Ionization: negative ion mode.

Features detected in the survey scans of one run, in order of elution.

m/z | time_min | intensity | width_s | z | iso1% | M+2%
543.440 | 16.46 | 1.8e1 | 6 | - | - | -
720.371 | 16.46 | 1.6e1 | 9 | - | - | -
763.589 | 16.46 | 3.2e1 | 5 | - | - | -
847.622 | 16.47 | 3.0e1 | 6 | - | - | -
1163.857 | 16.47 | 2.1e1 | 4 | - | - | -
1440.069 | 16.47 | 1.4e1 | 5 | - | - | -
1007.743 | 16.47 | 1.4e1 | 4 | - | - | -
113.929 | 16.48 | 6.8e1 | 61 | - | - | -
686.504 | 16.48 | 4.8e1 | 6 | - | - | -
925.232 | 16.48 | 2.8e1 | 4 | - | - | -
1190.789 | 16.48 | 1.8e1 | 5 | - | - | -
1107.850 | 16.49 | 4.8e1 | 4 | - | - | -
201.864 | 16.49 | 4.4e1 | 9 | - | - | -
871.662 | 16.49 | 4.4e1 | 4 | - | - | -
481.328 | 16.49 | 3.7e1 | 3 | - | - | -
755.472 | 16.49 | 1.5e1 | 5 | - | - | -
951.785 | 16.50 | 4.7e1 | 17 | - | - | -
1240.913 | 16.50 | 2.6e1 | 4 | - | - | -
925.253 | 16.50 | 2.6e1 | 6 | - | - | -
885.689 | 16.50 | 2.5e1 | 4 | - | - | -
883.670 | 16.50 | 2.2e1 | 4 | 1 | 69 | -
134.898 | 16.51 | 3.9e1 | 6 | - | - | -
1049.789 | 16.51 | 3.5e1 | 6 | - | - | -
806.635 | 16.51 | 3.2e1 | 5 | - | - | -
479.335 | 16.51 | 2.8e1 | 5 | - | - | -
1093.822 | 16.51 | 2.6e1 | 9 | - | - | -
895.687 | 16.51 | 1.4e1 | 3 | - | - | -
1124.836 | 16.51 | 1.3e1 | 5 | - | - | -
846.620 | 16.52 | 5.1e1 | 12 | - | - | -
691.546 | 16.52 | 1.5e1 | 5 | - | - | -
575.446 | 16.52 | 9.2e1 | 10 | - | - | -
1122.868 | 16.52 | 3.8e1 | 6 | - | - | -
485.290 | 16.52 | 3.5e1 | 13 | - | - | -
184.872 | 16.52 | 2.4e1 | 5 | - | - | -
640.427 | 16.52 | 2.1e1 | 6 | - | - | -
926.228 | 16.52 | 1.9e1 | 4 | - | - | -
1091.860 | 16.53 | 4.7e1 | 4 | - | - | -
1064.788 | 16.53 | 3.2e1 | 5 | - | - | -
1108.851 | 16.53 | 3.1e1 | 8 | - | - | -
1131.850 | 16.53 | 3.0e1 | 10 | - | - | -
764.583 | 16.53 | 2.2e1 | 3 | - | - | -
1137.910 | 16.53 | 2.2e1 | 4 | - | - | -
818.576 | 16.53 | 2.0e1 | 8 | - | - | -
614.464 | 16.54 | 7.1e1 | 4 | - | - | -
909.751 | 16.54 | 3.2e1 | 3 | - | - | -
293.187 | 16.54 | 3.2e1 | 5 | - | - | -
709.501 | 16.54 | 2.8e1 | 6 | - | - | -
1078.805 | 16.54 | 2.8e1 | 6 | - | - | -
1118.838 | 16.54 | 2.5e1 | 6 | - | - | -
114.938 | 16.55 | 2.6e1 | 8 | - | - | -
102.936 | 16.55 | 2.5e1 | 9 | - | - | -
1177.854 | 16.55 | 2.0e1 | 4 | - | - | -
1168.856 | 16.55 | 1.8e1 | 4 | - | - | -
740.352 | 16.56 | 7.0e1 | 6 | - | - | -
997.812 | 16.56 | 6.7e1 | 11 | - | - | -
144.925 | 16.56 | 4.9e1 | 5 | - | - | -
655.509 | 16.56 | 4.8e1 | 5 | - | - | -
741.345 | 16.56 | 3.9e1 | 5 | - | - | -
845.617 | 16.57 | 8.5e1 | 8 | - | - | -
1090.827 | 16.57 | 3.9e1 | 4 | - | - | -
437.346 | 16.57 | 3.8e1 | 8 | - | - | -
1051.771 | 16.57 | 2.7e1 | 5 | - | - | -
1000.824 | 16.57 | 2.2e1 | 11 | - | - | -
1196.835 | 16.57 | 1.9e1 | 5 | - | - | -
1091.842 | 16.57 | 6.5e1 | 5 | - | - | -
699.511 | 16.57 | 3.6e1 | 6 | - | - | -
656.501 | 16.57 | 3.2e1 | 7 | - | - | -
1225.922 | 16.57 | 1.8e1 | 3 | - | - | -
924.688 | 16.57 | 1.6e1 | 3 | - | - | -
283.786 | 16.57 | 1.2e1 | 5 | - | - | -
833.633 | 16.58 | 2.1e1 | 5 | - | - | -
925.243 | 16.58 | 2.1e1 | 5 | - | - | -
575.269 | 16.58 | 1.9e1 | 4 | - | - | -
1117.818 | 16.59 | 2.2e1 | 5 | - | - | -
534.251 | 16.59 | 1.4e1 | 3 | - | - | -
113.928 | 16.60 | 5.7e1 | 5 | - | - | -
1103.833 | 16.60 | 2.8e1 | 4 | - | - | -
1021.738 | 16.60 | 2.6e1 | 6 | - | - | -
1077.813 | 16.61 | 4.2e1 | 6 | - | - | -
671.515 | 16.61 | 2.9e1 | 6 | - | - | -
1008.745 | 16.61 | 1.5e1 | 3 | - | - | -
890.720 | 16.62 | 3.7e1 | 5 | - | - | -
293.180 | 16.62 | 3.4e1 | 4 | - | - | -
701.517 | 16.63 | 1.9e1 | 7 | - | - | -
819.615 | 16.63 | 1.6e1 | 5 | - | - | -
136.895 | 16.63 | 1.4e1 | 4 | - | - | -
549.469 | 16.63 | 3.5e1 | 4 | - | - | -
123.905 | 16.63 | 2.3e1 | 6 | - | - | -
713.190 | 16.64 | 2.4e1 | 8 | - | - | -
1189.789 | 16.64 | 1.9e1 | 3 | - | - | -
1165.857 | 16.64 | 1.9e1 | 10 | - | - | -
845.619 | 16.65 | 8.6e1 | 14 | 1 | 69 | -
806.622 | 16.65 | 3.9e1 | 7 | - | - | -
1157.857 | 16.65 | 2.8e1 | 5 | - | - | -
1089.831 | 16.66 | 7.3e1 | 9 | - | - | -
453.337 | 16.66 | 7.1e1 | 7 | - | - | -
293.187 | 16.66 | 4.7e1 | 3 | - | - | -
832.639 | 16.66 | 4.5e1 | 8 | - | - | -
979.788 | 16.66 | 4.3e1 | 6 | - | - | -
933.663 | 16.66 | 2.6e1 | 3 | - | - | -
